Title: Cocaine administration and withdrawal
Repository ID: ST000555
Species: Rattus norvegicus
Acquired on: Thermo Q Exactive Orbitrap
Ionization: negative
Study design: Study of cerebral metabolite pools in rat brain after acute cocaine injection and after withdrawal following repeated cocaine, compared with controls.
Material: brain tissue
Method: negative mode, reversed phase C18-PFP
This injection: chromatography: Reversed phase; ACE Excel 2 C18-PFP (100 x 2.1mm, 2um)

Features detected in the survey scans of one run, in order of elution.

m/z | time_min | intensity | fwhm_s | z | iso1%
876.3 | 5.81 | 7.6e4 | 11 | - | -
643.9 | 5.81 | 6.9e4 | 2 | - | -
393.4 | 5.81 | 5.5e4 | 2 | - | -
277.3 | 5.81 | 2.7e6 | 2 | 1 | 22
365.2 | 5.81 | 9.4e5 | 2 | 1 | 21
394.7 | 5.81 | 8.1e5 | 3 | 1 | 14
259.2 | 5.81 | 7.1e5 | 2 | 1 | 21
350.9 | 5.81 | 6.5e5 | 2 | 1 | 19
291.2 | 5.81 | 2.2e5 | 2 | 1 | 25
382.9 | 5.81 | 1.5e5 | 2 | 1 | 23
273.2 | 5.81 | 8.9e4 | 2 | 1 | 20
349.9 | 5.81 | 8.0e4 | 2 | - | -
630.0 | 5.81 | 7.8e4 | 2 | 1 | 44
393.7 | 5.82 | 9.3e4 | 4 | - | -
556.1 | 5.82 | 7.4e4 | 3 | 1 | 26
889.1 | 5.83 | 8.1e4 | 6 | 1 | 36
570.0 | 5.83 | 5.6e4 | 2 | 1 | 44
909.5 | 5.84 | 1.1e5 | 7 | - | -
875.4 | 5.85 | 1.1e5 | 10 | - | -
311.3 | 5.87 | 6.8e6 | 2 | 1 | 21
901.2 | 5.87 | 7.4e4 | 9 | 1 | 75
910.5 | 5.87 | 6.3e4 | 11 | - | -
370.8 | 5.88 | 4.5e5 | 2 | 1 | 12
606.1 | 5.88 | 5.3e4 | 2 | 1 | 38
253.3 | 5.89 | 1.6e6 | 2 | 1 | 19
326.9 | 5.89 | 4.1e5 | 2 | 1 | 16
596.0 | 5.89 | 1.9e5 | 3 | 1 | 31
582.1 | 5.89 | 1.7e5 | 2 | 1 | 35
874.7 | 5.89 | 7.9e4 | 4 | - | -
286.3 | 5.90 | 6.3e4 | 2 | - | -
595.4 | 5.90 | 5.4e4 | 2 | - | -
420.3 | 5.90 | 5.4e4 | 3 | - | -
337.4 | 5.91 | 3.9e5 | 2 | 1 | 21
570.0 | 5.92 | 3.7e5 | 2 | 1 | 22
556.1 | 5.92 | 3.1e5 | 2 | 1 | 34
875.2 | 5.92 | 1.0e5 | 5 | - | -
433.1 | 5.92 | 7.3e4 | 3 | 1 | 28
569.3 | 5.92 | 6.1e4 | 3 | - | -
661.7 | 5.92 | 5.5e4 | 3 | - | -
415.2 | 5.93 | 4.6e5 | 2 | 1 | 26
396.8 | 5.93 | 1.1e5 | 3 | 1 | 22
309.3 | 5.93 | 7.8e4 | 2 | 1 | 34
279.3 | 5.93 | 4.3e5 | 2 | 1 | 21
480.3 | 5.93 | 3.8e5 | 3 | 1 | 34
352.8 | 5.93 | 1.4e5 | 2 | - | -
862.6 | 5.93 | 6.2e4 | 5 | 1 | 41
659.6 | 5.94 | 2.5e5 | 5 | - | -
742.5 | 5.94 | 8.1e4 | 10 | 1 | 56
889.4 | 5.95 | 5.7e4 | 9 | - | -
861.6 | 5.95 | 1.2e5 | 4 | - | -
408.4 | 5.96 | 1.7e5 | 2 | - | -
660.6 | 5.96 | 1.3e5 | 6 | - | -
405.4 | 5.96 | 7.0e4 | 3 | 1 | 34
273.3 | 5.96 | 5.9e4 | 1 | - | -
832.7 | 5.96 | 5.8e4 | 3 | 1 | 61
407.2 | 5.96 | 5.7e4 | 2 | - | -
674.7 | 5.96 | 5.4e4 | 30 | - | -
391.2 | 5.96 | 3.6e6 | 2 | 1 | 26
303.3 | 5.96 | 3.2e6 | 2 | 1 | 21
285.3 | 5.96 | 2.4e6 | 2 | 1 | 20
420.6 | 5.96 | 1.0e6 | 2 | 1 | 19
377.0 | 5.96 | 9.4e5 | 2 | 1 | 22
317.2 | 5.96 | 4.8e5 | 2 | 1 | 21
409.0 | 5.96 | 4.5e5 | 2 | 1 | 27
376.3 | 5.96 | 2.9e5 | 3 | - | -
299.3 | 5.96 | 2.1e5 | 2 | 1 | 23
755.0 | 5.96 | 1.0e5 | 1 | 1 | 50
91.0 | 5.96 | 8.3e4 | 2 | - | -
419.6 | 5.97 | 1.4e5 | 2 | - | -
394.5 | 5.97 | 8.2e4 | 3 | - | -
648.6 | 5.98 | 5.4e4 | 15 | - | -
596.0 | 5.99 | 1.2e6 | 2 | 1 | 29
582.1 | 5.99 | 7.6e5 | 3 | 1 | 32
355.4 | 5.99 | 1.5e5 | 3 | 1 | 33
417.3 | 5.99 | 9.1e4 | 3 | 1 | 41
435.3 | 5.99 | 8.6e4 | 3 | 1 | 45
279.3 | 6.00 | 4.5e6 | 2 | 1 | 18
396.8 | 6.00 | 1.5e6 | 2 | 1 | 17
352.9 | 6.00 | 1.3e6 | 3 | 1 | 25
352.3 | 6.00 | 3.5e5 | 3 | - | -
595.5 | 6.00 | 2.5e5 | 3 | - | -
395.9 | 6.00 | 1.9e5 | 2 | - | -
370.9 | 6.00 | 5.4e4 | 2 | 1 | 19
885.6 | 6.02 | 2.4e6 | 9 | 1 | 49
445.4 | 6.02 | 1.7e5 | 28 | - | -
908.3 | 6.03 | 7.6e4 | 11 | - | -
325.3 | 6.04 | 1.9e5 | 2 | 1 | 29
446.5 | 6.05 | 1.5e5 | 3 | - | -
403.2 | 6.05 | 1.4e5 | 3 | 1 | 31
434.9 | 6.05 | 1.0e5 | 2 | 1 | 23
311.3 | 6.05 | 7.0e4 | 3 | 1 | 20
949.9 | 6.05 | 5.8e4 | 2 | - | -
417.2 | 6.06 | 8.7e5 | 2 | 1 | 25
329.3 | 6.06 | 2.6e5 | 2 | - | -
330.5 | 6.06 | 1.1e5 | 2 | - | -
447.5 | 6.06 | 9.4e4 | 2 | - | -
343.3 | 6.06 | 7.9e4 | 2 | 1 | 27
907.3 | 6.07 | 1.4e5 | 9 | - | -
831.6 | 6.07 | 5.9e4 | 11 | - | -
527.4 | 6.08 | 9.9e4 | 3 | 1 | 40
